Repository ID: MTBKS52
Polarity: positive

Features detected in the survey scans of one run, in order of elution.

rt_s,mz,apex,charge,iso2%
580,111.989,2.4e1,-,-
582,130.971,4.5e1,-,-
582,100.514,2.5e1,-,-
582,115.969,2.0e1,-,-
582,158.003,2.9e1,-,-
583,275.190,1.7e1,-,-
583,417.228,1.5e1,-,-
583,141.966,4.6e1,-,-
583,139.988,2.6e1,-,-
584,139.993,2.6e1,-,-
587,943.617,2.9e1,-,-
587,111.987,2.0e1,-,-
588,186.961,3.7e1,-,-
588,944.220,2.0e1,-,-
588,154.996,1.9e1,-,-
588,1183.246,1.8e1,-,-
589,953.220,3.6e1,-,-
589,1191.288,3.0e1,-,-
589,1179.027,2.8e1,1,-
589,953.407,2.8e1,-,-
589,943.831,2.5e1,-,-
589,944.422,2.1e1,-,-
589,943.432,1.9e1,-,-
589,141.963,3.3e1,-,-
589,953.423,3.0e1,-,-
589,1179.774,2.4e1,-,-
589,947.212,1.6e1,1,-
589,1183.770,1.5e1,-,-
589,946.829,1.5e1,-,-
590,130.967,4.2e1,-,-
590,110.023,2.7e1,-,-
591,186.957,4.0e1,-,-
591,1191.771,2.0e1,-,-
592,113.969,5.2e1,-,-
592,128.954,3.5e1,-,-
593,183.078,8.0e1,-,-
597,158.007,2.9e1,-,-
598,130.971,4.4e1,-,-
598,115.966,2.1e1,-,-
599,186.953,4.1e1,-,-
